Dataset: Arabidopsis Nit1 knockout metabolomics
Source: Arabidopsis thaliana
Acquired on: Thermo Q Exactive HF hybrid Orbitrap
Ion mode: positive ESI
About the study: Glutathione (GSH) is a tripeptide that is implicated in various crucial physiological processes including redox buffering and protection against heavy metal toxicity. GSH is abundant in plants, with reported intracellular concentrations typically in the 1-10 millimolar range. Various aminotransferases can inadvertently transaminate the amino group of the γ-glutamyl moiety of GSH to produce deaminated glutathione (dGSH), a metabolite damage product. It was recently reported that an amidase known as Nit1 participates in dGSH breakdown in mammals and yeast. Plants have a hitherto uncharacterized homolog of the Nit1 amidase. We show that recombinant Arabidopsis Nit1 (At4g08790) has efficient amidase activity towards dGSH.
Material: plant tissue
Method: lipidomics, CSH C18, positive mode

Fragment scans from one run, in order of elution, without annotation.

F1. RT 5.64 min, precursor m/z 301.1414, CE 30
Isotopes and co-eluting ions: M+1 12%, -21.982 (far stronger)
106.0650/1; 301.1429/100

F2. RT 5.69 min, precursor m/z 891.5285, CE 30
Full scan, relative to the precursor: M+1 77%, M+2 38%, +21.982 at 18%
455.2085/6; 481.1875/10; 482.1942/7; 555.2246/100; 583.2194/15; 614.2380/29; 615.2451/56

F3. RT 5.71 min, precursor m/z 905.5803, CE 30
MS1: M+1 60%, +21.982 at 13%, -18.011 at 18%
253.1337/14; 412.1660/15; 444.1914/8; 479.2058/5; 493.2239/10; 507.2440/7; 521.2155/5; 523.1959/6; 535.2349/8; 537.2147/16; 551.2683/20; 552.2374/10; 553.2406/6; 563.2294/5; 567.2613/43; 577.2454/15; 579.2261/7; 595.2559/100; 626.2755/4; 627.2823/43

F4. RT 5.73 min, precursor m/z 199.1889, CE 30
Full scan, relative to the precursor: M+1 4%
74.0966/2; 100.0755/1; 199.1890/100

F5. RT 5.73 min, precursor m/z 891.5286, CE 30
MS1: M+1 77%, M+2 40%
455.2085/7; 481.1875/13; 482.1943/9; 555.2247/100; 583.2196/12; 614.2380/24; 615.2450/36

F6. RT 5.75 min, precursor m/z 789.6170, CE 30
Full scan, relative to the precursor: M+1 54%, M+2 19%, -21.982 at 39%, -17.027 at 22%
124.9376/2; 167.9798/4; 184.0735/4; 185.0772/1; 185.9905/1; 186.0779/1; 439.2210/1; 440.2251/1; 461.2049/1; 462.2072/1; 504.2470/1; 505.2475/1; 746.4803/1; 789.6264/100

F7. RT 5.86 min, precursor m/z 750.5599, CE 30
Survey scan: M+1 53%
88.1122/100; 151.0756/4

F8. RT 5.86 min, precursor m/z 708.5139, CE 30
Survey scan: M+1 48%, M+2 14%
383.1409/15; 439.2036/43; 495.2663/100; 551.3290/62; 607.3915/68; 663.4545/78

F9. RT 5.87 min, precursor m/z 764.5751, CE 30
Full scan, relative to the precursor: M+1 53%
102.1278/100

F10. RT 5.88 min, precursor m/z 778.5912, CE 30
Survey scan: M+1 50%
74.0966/6; 116.1435/100

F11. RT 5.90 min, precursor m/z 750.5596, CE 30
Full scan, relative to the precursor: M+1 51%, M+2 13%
88.1122/100

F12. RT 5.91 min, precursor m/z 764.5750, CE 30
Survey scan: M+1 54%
102.1279/100

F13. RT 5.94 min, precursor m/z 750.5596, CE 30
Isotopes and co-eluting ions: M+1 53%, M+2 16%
88.1123/100

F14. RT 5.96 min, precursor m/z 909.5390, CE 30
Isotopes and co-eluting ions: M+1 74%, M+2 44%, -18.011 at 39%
481.1868/6; 507.2036/5; 508.1739/19; 525.2139/7; 553.2092/77; 571.2172/10; 581.2027/8; 613.2302/100; 630.2311/6; 631.2362/9

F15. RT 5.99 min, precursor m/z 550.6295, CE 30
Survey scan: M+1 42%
137.6499/1; 298.3472/3; 550.6291/100

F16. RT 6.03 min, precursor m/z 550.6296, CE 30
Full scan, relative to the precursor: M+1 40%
137.6501/1; 298.3472/2; 550.6291/100

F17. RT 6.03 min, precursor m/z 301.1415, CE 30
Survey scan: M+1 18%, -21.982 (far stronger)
106.0652/1; 301.1427/100

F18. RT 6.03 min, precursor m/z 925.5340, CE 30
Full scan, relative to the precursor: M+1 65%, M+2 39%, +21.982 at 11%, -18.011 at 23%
443.2083/7; 487.1983/14; 513.1757/4; 516.2375/16; 525.2147/12; 543.2248/21; 560.2274/100; 587.2144/4; 597.2505/6; 601.2310/12; 602.2385/16; 603.2460/10; 619.2425/5; 629.2249/33; 646.2274/8; 647.2343/14; 683.2847/15; 838.5253/11; 925.5393/8

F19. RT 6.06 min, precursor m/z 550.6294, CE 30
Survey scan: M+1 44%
298.3473/2; 550.6289/100

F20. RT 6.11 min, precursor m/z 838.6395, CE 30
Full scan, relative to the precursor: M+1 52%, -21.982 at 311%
184.0741/1; 500.3197/2; 658.5739/1; 838.6387/100

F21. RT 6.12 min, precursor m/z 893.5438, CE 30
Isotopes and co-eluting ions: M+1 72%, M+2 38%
455.2085/6; 481.1874/11; 482.1944/7; 555.2245/100; 583.2192/11; 614.2380/25; 615.2449/31

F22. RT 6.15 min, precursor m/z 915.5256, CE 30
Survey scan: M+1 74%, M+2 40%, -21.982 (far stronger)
560.2041/100; 561.2119/92; 563.1923/10; 577.2066/30; 604.1914/7; 605.2009/6; 636.2205/13; 637.2279/52; 915.5254/53

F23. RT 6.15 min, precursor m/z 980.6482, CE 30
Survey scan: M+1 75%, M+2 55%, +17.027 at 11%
455.2096/5; 481.1871/11; 482.1955/4; 555.2250/100; 583.2207/11; 614.2390/23; 615.2462/37; 893.5424/8

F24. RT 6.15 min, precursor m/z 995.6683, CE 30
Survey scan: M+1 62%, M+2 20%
102.1279/100; 103.1315/8; 481.1866/5; 482.1933/9; 555.2245/58; 556.2274/95; 583.2192/10; 584.2224/11; 614.2366/13; 615.2433/46; 616.2488/48; 834.5184/4; 894.5453/17

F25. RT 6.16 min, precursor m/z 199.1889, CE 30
74.0965/2; 199.1890/100

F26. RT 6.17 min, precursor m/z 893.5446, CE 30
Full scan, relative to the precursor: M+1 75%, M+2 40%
455.2089/7; 481.1879/13; 482.1939/9; 555.2250/100; 583.2200/12; 614.2384/25; 615.2450/36

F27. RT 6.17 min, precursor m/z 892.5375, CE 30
481.1877/43; 555.2247/5; 582.2117/5; 614.2380/100

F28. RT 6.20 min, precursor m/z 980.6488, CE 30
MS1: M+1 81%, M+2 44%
481.1884/8; 482.1955/5; 555.2249/100; 583.2197/11; 614.2383/28; 615.2457/43; 893.5422/11

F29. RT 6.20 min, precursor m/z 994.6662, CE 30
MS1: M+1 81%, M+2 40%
102.1279/70; 481.1872/9; 482.1982/4; 555.2250/100; 583.2191/11; 614.2383/25; 615.2460/33; 893.5439/10

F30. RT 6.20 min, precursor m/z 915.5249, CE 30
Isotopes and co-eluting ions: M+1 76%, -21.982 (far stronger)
560.2038/100; 561.2115/91; 563.1893/10; 577.2063/29; 604.1933/7; 605.2014/6; 636.2188/10; 637.2279/56; 915.5252/53
